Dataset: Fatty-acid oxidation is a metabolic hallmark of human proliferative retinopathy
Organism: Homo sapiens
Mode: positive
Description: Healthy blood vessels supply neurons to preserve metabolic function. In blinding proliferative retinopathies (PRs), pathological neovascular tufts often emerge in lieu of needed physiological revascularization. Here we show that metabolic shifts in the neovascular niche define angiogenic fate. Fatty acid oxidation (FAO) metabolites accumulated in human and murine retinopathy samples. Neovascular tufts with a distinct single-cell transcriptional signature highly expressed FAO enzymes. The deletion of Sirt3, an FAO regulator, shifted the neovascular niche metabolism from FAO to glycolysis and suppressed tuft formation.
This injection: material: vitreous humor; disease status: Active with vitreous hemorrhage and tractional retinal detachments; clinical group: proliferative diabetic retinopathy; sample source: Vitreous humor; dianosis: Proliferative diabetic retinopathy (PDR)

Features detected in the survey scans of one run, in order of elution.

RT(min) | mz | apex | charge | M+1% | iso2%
1.50 | 200.972 | 1.5e5 | - | - | -
1.51 | 85.076 | 3.0e5 | - | - | -
1.55 | 123.079 | 3.4e5 | - | - | -
1.56 | 307.096 | 1.2e5 | - | - | -
1.57 | 794.723 | 1.5e5 | 1 | 54 | -
1.58 | 768.708 | 1.2e5 | 1 | 48 | -
1.58 | 796.739 | 1.2e5 | 1 | 62 | -
1.58 | 782.723 | 9.9e4 | 1 | 67 | -
1.58 | 214.085 | 1.0e5 | - | - | -
1.59 | 656.582 | 1.6e5 | 1 | 46 | -
1.59 | 628.551 | 1.4e5 | - | - | -
1.59 | 646.525 | 1.1e5 | - | - | -
1.59 | 684.614 | 1.0e5 | 1 | 48 | -
1.60 | 758.221 | 1.9e5 | 1 | 53 | 49
1.60 | 624.236 | 1.6e5 | 1 | 39 | -
1.60 | 577.519 | 1.0e5 | 1 | 37 | -
1.61 | 684.203 | 5.5e5 | 1 | 52 | 34
1.61 | 532.439 | 2.6e5 | 1 | 31 | -
1.61 | 367.336 | 2.0e5 | 1 | 29 | 20
1.62 | 515.413 | 4.3e5 | 1 | 31 | -
1.62 | 776.232 | 3.7e5 | 1 | 66 | 46
1.62 | 564.429 | 3.1e5 | 1 | 33 | -
1.62 | 510.436 | 1.6e5 | - | - | -
1.62 | 572.488 | 1.1e5 | 1 | 50 | -
1.62 | 600.519 | 1.1e5 | - | - | -
1.62 | 551.503 | 1.0e5 | - | - | -
1.63 | 702.213 | 6.5e5 | 1 | 57 | 34
1.63 | 516.426 | 5.6e5 | 1 | 31 | -
1.63 | 544.457 | 3.6e5 | 1 | 34 | -
1.63 | 204.087 | 2.9e5 | - | - | -
1.63 | 73.715 | 2.4e5 | - | - | -
1.63 | 708.511 | 2.3e5 | 1 | 46 | -
1.63 | 186.076 | 1.9e5 | - | - | -
1.63 | 680.480 | 1.8e5 | 1 | 40 | -
1.63 | 244.079 | 1.4e5 | - | - | -
1.63 | 496.421 | 1.4e5 | - | - | -
1.63 | 698.593 | 1.0e5 | - | - | -
1.64 | 539.162 | 5.5e5 | - | - | -
1.64 | 638.336 | 5.2e5 | 1 | 37 | -
1.64 | 488.394 | 3.5e5 | 1 | 32 | -
1.64 | 482.405 | 1.3e5 | - | - | -
1.65 | 628.194 | 8.3e5 | 1 | 41 | 30
1.65 | 666.368 | 1.8e5 | 1 | 49 | -
1.65 | 540.158 | 1.6e5 | - | - | -
1.65 | 447.347 | 7.5e5 | 1 | 31 | -
1.65 | 356.069 | 1.0e5 | - | - | -
1.65 | 468.389 | 1.0e5 | - | - | -
1.66 | 419.315 | 1.2e6 | 1 | 25 | -
1.66 | 682.363 | 5.4e5 | 1 | 44 | -
1.66 | 372.100 | 5.2e5 | 1 | 9 | 14
1.66 | 554.176 | 4.4e5 | 1 | 39 | 26
1.66 | 355.070 | 4.2e5 | - | - | -
1.66 | 427.378 | 3.9e5 | 1 | 25 | 48
1.66 | 659.287 | 2.7e5 | 1 | 40 | -
1.66 | 72.702 | 2.5e5 | - | - | -
1.66 | 519.139 | 2.3e5 | - | - | -
1.66 | 70.922 | 1.7e5 | - | - | -
1.66 | 399.347 | 1.4e5 | - | - | -
1.66 | 462.146 | 1.4e5 | - | - | -
1.66 | 429.089 | 1.1e5 | - | - | -
1.66 | 72.701 | 1.1e5 | - | - | -
1.66 | 85.101 | 1.1e5 | - | - | -
1.67 | 223.063 | 8.9e5 | 1 | 6 | 10
1.67 | 445.120 | 8.5e5 | 1 | 24 | 19
1.67 | 71.086 | 4.1e5 | - | - | -
1.67 | 129.054 | 3.9e5 | - | - | -
1.67 | 433.331 | 2.8e5 | 1 | 34 | -
1.67 | 413.266 | 2.6e5 | 1 | 30 | -
1.67 | 436.342 | 1.9e5 | - | - | -
1.67 | 147.065 | 1.9e5 | - | - | -
1.67 | 409.183 | 1.7e5 | - | - | -
1.67 | 357.300 | 1.5e5 | - | - | -
1.67 | 224.063 | 1.5e5 | - | - | -
1.67 | 429.240 | 1.2e5 | - | - | -
1.67 | 299.062 | 1.2e5 | - | - | -
1.67 | 261.149 | 1.1e5 | - | - | -
1.68 | 70.810 | 5.9e5 | - | - | -
1.68 | 531.274 | 5.2e5 | 1 | 38 | -
1.68 | 123.080 | 3.8e5 | - | - | -
1.68 | 149.045 | 3.2e5 | - | - | -
1.68 | 113.132 | 2.3e5 | - | - | -
1.68 | 70.810 | 2.3e5 | - | - | -
1.68 | 377.268 | 2.0e5 | - | - | -
1.68 | 431.179 | 1.8e5 | - | - | -
1.68 | 110.071 | 1.5e5 | - | - | -
1.68 | 489.312 | 1.1e5 | - | - | -
1.69 | 377.229 | 7.6e5 | 1 | 17 | -
1.69 | 297.082 | 5.0e5 | - | - | -
1.69 | 190.071 | 2.4e5 | - | - | -
1.69 | 594.582 | 2.2e5 | 1 | 50 | -
1.69 | 99.117 | 2.0e5 | - | - | -
1.69 | 473.318 | 1.9e5 | - | - | -
1.69 | 463.130 | 1.7e5 | - | - | -
1.69 | 474.379 | 1.6e5 | - | - | -
1.69 | 437.435 | 1.1e5 | - | - | -
1.69 | 167.055 | 1.0e5 | - | - | -
1.70 | 241.180 | 1.2e6 | 1 | 13 | -
1.70 | 185.117 | 8.6e5 | 1 | 9 | -
1.70 | 332.279 | 8.3e5 | 1 | 18 | -
1.70 | 566.551 | 5.0e5 | 1 | 40 | -
1.70 | 247.133 | 2.4e5 | - | - | -
1.70 | 203.128 | 2.3e5 | - | - | -
1.70 | 395.388 | 2.0e5 | - | - | -
1.70 | 343.284 | 1.6e5 | - | - | -
1.70 | 360.311 | 1.3e5 | - | - | -
1.70 | 577.483 | 1.2e5 | - | - | -
1.70 | 459.266 | 1.1e5 | - | - | -
1.71 | 420.332 | 9.8e5 | 1 | 24 | -
1.71 | 313.274 | 5.4e5 | 1 | 24 | -
1.71 | 403.232 | 5.2e5 | 1 | 21 | -
1.71 | 329.159 | 3.1e5 | - | - | -
1.71 | 538.519 | 2.9e5 | 1 | 50 | -
1.71 | 353.121 | 2.2e5 | - | - | -
1.71 | 409.201 | 1.9e5 | - | - | -
1.71 | 403.305 | 1.8e5 | - | - | -
1.71 | 325.310 | 1.4e5 | - | - | -
1.71 | 584.252 | 1.3e5 | - | - | -
1.71 | 537.191 | 1.0e5 | - | - | -
1.71 | 448.399 | 1.0e5 | - | - | -
1.72 | 584.263 | 7.0e5 | - | - | -
1.72 | 788.287 | 3.7e5 | 1 | 40 | -
1.72 | 361.222 | 1.6e5 | - | - | -
1.72 | 157.122 | 1.5e5 | - | - | -
1.72 | 389.269 | 1.4e5 | - | - | -
1.72 | 287.222 | 9.0e5 | 1 | 18 | -
1.72 | 585.271 | 8.9e5 | 1 | 40 | -
1.72 | 299.139 | 5.2e5 | - | - | -
1.72 | 353.341 | 4.4e5 | 1 | 24 | -
1.72 | 462.209 | 3.3e5 | - | - | -
1.72 | 337.235 | 1.6e5 | - | - | -
1.72 | 423.383 | 1.4e5 | - | - | -
1.72 | 421.367 | 1.3e5 | - | - | -
1.72 | 345.257 | 1.1e5 | - | - | -
1.72 | 393.336 | 1.1e5 | - | - | -
1.72 | 469.388 | 1.0e5 | - | - | -
1.73 | 395.206 | 1.6e6 | 1 | 21 | -
1.73 | 299.258 | 1.2e6 | 1 | 17 | -
1.73 | 251.047 | 1.1e6 | 1 | 10 | -
1.73 | 223.096 | 1.1e6 | 1 | 13 | -
1.73 | 467.227 | 1.0e6 | 1 | 24 | -
1.73 | 190.050 | 9.9e5 | 1 | 12 | -
1.73 | 556.275 | 9.1e5 | 1 | 31 | -
1.73 | 281.247 | 9.1e5 | 1 | 19 | -
1.73 | 171.138 | 8.8e5 | 1 | 10 | -
1.73 | 304.248 | 7.1e5 | - | - | -
1.73 | 668.255 | 6.9e5 | 1 | 28 | -
1.73 | 285.242 | 5.4e5 | 1 | 23 | -
1.73 | 475.297 | 4.7e5 | 1 | 45 | -
1.73 | 301.141 | 4.5e5 | - | - | -
1.73 | 313.143 | 3.4e5 | - | - | -
1.73 | 297.279 | 2.9e5 | - | - | -
1.73 | 121.028 | 2.6e5 | - | - | -
1.73 | 381.336 | 2.1e5 | - | - | -
1.73 | 294.206 | 2.1e5 | - | - | -
1.73 | 505.183 | 2.0e5 | - | - | -
1.73 | 439.378 | 1.9e5 | - | - | -
1.73 | 295.263 | 1.9e5 | - | - | -
1.73 | 91.054 | 1.8e5 | - | - | -
1.73 | 233.190 | 1.8e5 | - | - | -
1.73 | 337.143 | 1.8e5 | - | - | -
1.73 | 379.320 | 1.7e5 | - | - | -
1.73 | 321.242 | 1.6e5 | - | - | -
1.73 | 323.294 | 1.5e5 | - | - | -
1.73 | 365.136 | 1.5e5 | - | - | -
1.73 | 236.114 | 1.5e5 | - | - | -
1.73 | 521.420 | 1.5e5 | - | - | -
1.73 | 327.289 | 1.2e5 | - | - | -
1.73 | 604.405 | 1.2e5 | - | - | -
1.73 | 407.315 | 1.1e5 | - | - | -
1.73 | 149.230 | 1.0e5 | - | - | -
1.73 | 245.226 | 1.0e5 | - | - | -
1.73 | 337.310 | 1.0e5 | - | - | -
1.74 | 489.212 | 8.6e5 | 1 | 28 | -
1.74 | 343.154 | 6.0e5 | 1 | 26 | -
1.74 | 511.194 | 2.4e5 | - | - | -
1.74 | 512.285 | 2.4e5 | - | - | -
1.74 | 83.085 | 2.3e5 | - | - | -
1.74 | 397.331 | 2.2e5 | - | - | -
1.74 | 596.234 | 1.9e5 | - | - | -
1.74 | 546.233 | 1.9e5 | - | - | -
1.74 | 309.279 | 1.8e5 | - | - | -
1.74 | 528.223 | 1.8e5 | - | - | -
1.74 | 317.115 | 1.6e5 | - | - | -
1.74 | 369.125 | 1.6e5 | - | - | -
1.74 | 243.195 | 1.2e5 | - | - | -
1.74 | 300.202 | 1.2e5 | - | - | -
1.74 | 409.331 | 1.0e5 | - | - | -
1.74 | 534.270 | 1.0e5 | - | - | -
1.75 | 123.080 | 1.0e6 | - | - | -
1.75 | 311.294 | 6.1e5 | 1 | 27 | -
1.75 | 283.263 | 4.3e5 | - | - | -
1.75 | 289.237 | 3.4e5 | - | - | -
1.75 | 263.237 | 3.1e5 | - | - | -
1.75 | 339.289 | 2.9e5 | - | - | -
1.75 | 353.138 | 2.8e5 | - | - | -
1.75 | 293.175 | 2.5e5 | - | - | -
1.75 | 265.253 | 1.5e5 | - | - | -
1.75 | 327.253 | 1.5e5 | - | - | -
1.75 | 423.347 | 1.2e5 | - | - | -
1.75 | 427.305 | 1.2e5 | - | - | -
1.75 | 425.326 | 1.2e5 | - | - | -
1.75 | 333.278 | 9.9e4 | - | - | -
1.76 | 321.166 | 1.2e6 | 1 | 14 | -
1.76 | 85.076 | 7.4e5 | - | - | -
1.76 | 378.212 | 5.4e5 | - | - | -
1.76 | 327.078 | 4.9e5 | 1 | 21 | -
1.76 | 156.138 | 2.7e5 | - | - | -
1.76 | 221.117 | 2.4e5 | - | - | -
1.76 | 277.180 | 1.8e5 | - | - | -
1.76 | 88.021 | 1.6e5 | - | - | -
1.76 | 311.258 | 1.5e5 | - | - | -
1.76 | 553.390 | 1.4e5 | - | - | -
1.76 | 297.058 | 1.3e5 | - | - | -
1.76 | 518.260 | 1.3e5 | - | - | -
1.76 | 395.315 | 1.2e5 | - | - | -
1.76 | 253.252 | 1.2e5 | - | - | -
1.76 | 351.289 | 1.2e5 | - | - | -
1.76 | 397.295 | 1.2e5 | - | - | -
1.76 | 268.082 | 1.1e5 | - | - | -
1.77 | 269.247 | 1.3e6 | 1 | 19 | -
1.77 | 116.053 | 1.1e6 | - | - | -
1.77 | 578.259 | 6.1e5 | 1 | 34 | -
1.77 | 446.238 | 5.5e5 | 1 | 22 | -
1.77 | 504.280 | 4.6e5 | 1 | 25 | -
1.77 | 253.216 | 4.4e5 | - | - | -
1.77 | 271.227 | 3.1e5 | - | - | -
1.77 | 273.185 | 2.8e5 | - | - | -
1.77 | 265.143 | 2.5e5 | - | - | -
1.77 | 254.211 | 2.3e5 | - | - | -
1.77 | 303.232 | 1.6e5 | - | - | -
1.77 | 562.322 | 1.4e5 | - | - | -
1.77 | 365.305 | 1.3e5 | - | - | -
1.77 | 193.195 | 1.3e5 | - | - | -
1.77 | 315.123 | 1.3e5 | - | - | -
1.77 | 381.300 | 1.1e5 | - | - | -
1.77 | 514.192 | 1.1e5 | - | - | -
1.78 | 442.171 | 1.3e6 | 1 | 20 | -
1.78 | 149.060 | 8.9e5 | - | - | -
1.78 | 297.242 | 6.8e5 | 1 | 21 | -
1.78 | 281.102 | 6.1e5 | - | - | -
1.78 | 241.216 | 4.9e5 | - | - | -
1.78 | 279.232 | 4.2e5 | 1 | 19 | -
1.78 | 255.232 | 3.5e5 | - | - | -
1.78 | 734.276 | 3.3e5 | 1 | 39 | -
1.78 | 105.033 | 3.0e5 | - | - | -
1.78 | 267.232 | 3.0e5 | - | - | -
1.78 | 355.284 | 2.8e5 | - | - | -
1.78 | 425.144 | 2.5e5 | - | - | -
1.78 | 287.237 | 2.5e5 | - | - | -
1.78 | 293.247 | 2.4e5 | - | - | -
1.78 | 309.242 | 2.1e5 | - | - | -
1.78 | 337.273 | 2.1e5 | - | - | -
1.78 | 235.206 | 2.1e5 | - | - | -
1.78 | 367.284 | 1.8e5 | - | - | -
1.78 | 307.263 | 1.8e5 | - | - | -
1.78 | 314.269 | 1.8e5 | - | - | -
1.78 | 583.215 | 1.7e5 | - | - | -
1.78 | 237.221 | 1.7e5 | - | - | -
1.78 | 325.273 | 1.6e5 | - | - | -
1.78 | 251.237 | 1.4e5 | - | - | -
1.78 | 225.221 | 1.3e5 | - | - | -
1.78 | 383.279 | 1.3e5 | - | - | -
1.78 | 207.211 | 1.2e5 | - | - | -
1.78 | 211.206 | 1.2e5 | - | - | -
1.78 | 411.310 | 1.2e5 | - | - | -
1.78 | 233.226 | 1.1e5 | - | - | -
1.78 | 155.143 | 9.9e4 | - | - | -
1.78 | 167.034 | 6.4e5 | - | - | -
1.78 | 362.217 | 4.4e5 | - | - | -
1.78 | 502.264 | 3.8e5 | 1 | 28 | -
1.78 | 325.237 | 2.2e5 | - | - | -
1.78 | 323.258 | 2.0e5 | - | - | -
1.78 | 223.205 | 1.9e5 | - | - | -
1.78 | 305.247 | 1.7e5 | - | - | -
1.78 | 307.227 | 1.6e5 | - | - | -
1.78 | 353.268 | 1.4e5 | - | - | -
1.78 | 358.295 | 1.2e5 | - | - | -
1.79 | 341.196 | 5.8e5 | 1 | 20 | -
1.79 | 277.216 | 5.8e5 | 1 | 21 | -
1.79 | 614.244 | 4.9e5 | 1 | 33 | -
1.79 | 430.243 | 4.4e5 | - | - | -
1.79 | 251.200 | 4.0e5 | - | - | -
1.79 | 239.200 | 3.4e5 | - | - | -
1.79 | 597.217 | 2.3e5 | - | - | -
1.79 | 291.232 | 2.0e5 | - | - | -
1.79 | 225.091 | 1.9e5 | - | - | -
1.79 | 249.221 | 1.6e5 | - | - | -
1.79 | 205.195 | 1.5e5 | - | - | -
1.79 | 287.200 | 1.4e5 | - | - | -
1.79 | 619.199 | 1.4e5 | - | - | -
1.79 | 177.164 | 1.4e5 | - | - | -
1.79 | 341.268 | 1.4e5 | - | - | -
1.79 | 189.164 | 1.2e5 | - | - | -
1.79 | 525.197 | 1.2e5 | - | - | -
1.79 | 335.258 | 1.0e5 | - | - | -
1.79 | 686.265 | 1.0e5 | - | - | -
1.80 | 502.243 | 1.5e6 | 1 | 31 | -
1.80 | 330.264 | 9.4e5 | 1 | 18 | -
1.80 | 313.237 | 7.6e5 | 1 | 21 | -
1.80 | 289.216 | 4.1e5 | - | - | -
1.80 | 435.201 | 3.8e5 | - | - | -
1.80 | 270.279 | 3.4e5 | - | - | -
1.80 | 127.112 | 3.1e5 | - | - | -
1.80 | 137.132 | 2.7e5 | - | - | -
1.80 | 165.164 | 2.6e5 | - | - | -
1.80 | 370.355 | 2.6e5 | - | - | -
1.80 | 335.219 | 2.5e5 | - | - | -
1.80 | 361.237 | 2.4e5 | - | - | -
1.80 | 283.227 | 2.2e5 | - | - | -
1.80 | 435.295 | 2.1e5 | - | - | -
1.80 | 315.195 | 2.0e5 | - | - | -
1.80 | 271.206 | 1.9e5 | - | - | -
1.80 | 177.054 | 1.9e5 | - | - | -
1.80 | 316.212 | 1.8e5 | - | - | -
1.80 | 183.174 | 1.8e5 | - | - | -
1.80 | 299.222 | 1.8e5 | - | - | -
1.80 | 492.223 | 1.6e5 | - | - | -
1.80 | 355.248 | 1.5e5 | - | - | -
1.80 | 507.199 | 1.5e5 | - | - | -
1.80 | 261.221 | 1.0e5 | - | - | -
1.81 | 227.200 | 1.1e6 | 1 | 14 | -
1.81 | 267.195 | 1.1e6 | 1 | 16 | 12
1.81 | 253.180 | 7.9e5 | 1 | 18 | -
1.81 | 180.102 | 6.6e5 | - | - | -
1.81 | 324.196 | 5.3e5 | - | - | -
1.81 | 194.118 | 5.0e5 | - | - | -
1.81 | 191.179 | 3.9e5 | - | - | -
1.81 | 265.216 | 3.5e5 | - | - | -
1.81 | 151.148 | 3.5e5 | - | - | -
1.81 | 221.190 | 3.4e5 | - | - | -
1.81 | 283.079 | 3.2e5 | - | - | -
1.81 | 269.211 | 3.2e5 | - | - | -
1.81 | 213.185 | 2.8e5 | - | - | -
1.81 | 115.039 | 2.5e5 | - | - | -
1.81 | 273.221 | 2.1e5 | - | - | -
1.81 | 143.107 | 2.1e5 | - | - | -
1.81 | 275.237 | 1.7e5 | - | - | -
1.81 | 302.232 | 1.6e5 | - | - | -
1.81 | 485.238 | 1.6e5 | - | - | -
1.81 | 195.174 | 1.5e5 | - | - | -
1.81 | 339.253 | 1.4e5 | - | - | -
1.81 | 369.263 | 1.3e5 | - | - | -
1.81 | 238.188 | 1.0e5 | - | - | -
1.82 | 322.180 | 1.1e6 | 1 | 26 | -
1.82 | 209.190 | 3.7e5 | - | - | -
1.82 | 225.185 | 3.2e5 | - | - | -
1.82 | 281.175 | 3.0e5 | - | - | -
1.82 | 293.211 | 2.5e5 | - | - | -
1.82 | 346.222 | 2.3e5 | - | - | -
1.82 | 462.202 | 2.1e5 | - | - | -
1.82 | 438.158 | 1.7e5 | - | - | -
1.82 | 319.227 | 1.5e5 | - | - | -
1.82 | 236.222 | 1.4e5 | - | - | -
1.82 | 97.101 | 1.3e5 | - | - | -
1.82 | 275.200 | 1.2e5 | - | - | -
1.82 | 231.086 | 1.2e5 | - | - | -
1.82 | 305.211 | 1.1e5 | - | - | -
1.82 | 289.252 | 1.1e5 | - | - | -
1.83 | 219.195 | 8.1e5 | - | - | -
1.83 | 478.205 | 5.7e5 | 1 | 31 | -
1.83 | 255.195 | 4.1e5 | - | - | -
1.83 | 285.206 | 3.7e5 | - | - | -
1.83 | 281.211 | 2.9e5 | - | - | -
1.83 | 311.221 | 2.6e5 | - | - | -
1.83 | 322.186 | 2.3e5 | - | - | -
1.83 | 553.186 | 2.1e5 | - | - | -
1.83 | 263.200 | 1.9e5 | - | - | -
1.83 | 341.232 | 1.6e5 | - | - | -
1.83 | 294.155 | 1.5e5 | - | - | -
1.83 | 297.076 | 1.4e5 | - | - | -
1.83 | 383.243 | 1.4e5 | - | - | -
1.83 | 340.191 | 1.3e5 | - | - | -
1.83 | 351.253 | 1.2e5 | - | - | -
1.83 | 490.264 | 1.0e5 | - | - | -
1.83 | 365.232 | 1.0e5 | - | - | -
1.83 | 337.237 | 1.0e5 | - | - | -
1.84 | 334.186 | 1.4e6 | 1 | 17 | -
1.84 | 388.160 | 6.8e5 | 1 | 17 | -
1.84 | 227.091 | 6.8e5 | - | - | -
1.84 | 299.113 | 6.2e5 | - | - | -
1.84 | 219.174 | 5.8e5 | - | - | -
1.84 | 327.008 | 5.1e5 | - | - | -
1.84 | 449.149 | 4.5e5 | - | - | -
1.84 | 418.176 | 3.6e5 | 1 | 29 | -
1.84 | 371.133 | 3.4e5 | - | - | -
1.84 | 207.174 | 2.9e5 | - | - | -
1.84 | 353.123 | 2.9e5 | - | - | -
1.84 | 283.190 | 2.9e5 | - | - | -
1.84 | 265.180 | 2.8e5 | - | - | -
1.84 | 478.234 | 2.8e5 | - | - | -
1.84 | 327.216 | 2.5e5 | - | - | -
1.84 | 376.233 | 2.3e5 | - | - | -
1.84 | 376.196 | 2.3e5 | - | - | -
1.84 | 446.208 | 2.1e5 | - | - | -
1.84 | 257.175 | 2.1e5 | - | - | -
1.84 | 141.127 | 2.1e5 | - | - | -
1.84 | 297.206 | 2.0e5 | - | - | -
1.84 | 166.086 | 1.9e5 | - | - | -
1.84 | 332.207 | 1.9e5 | - | - | -
1.84 | 408.223 | 1.8e5 | - | - | -
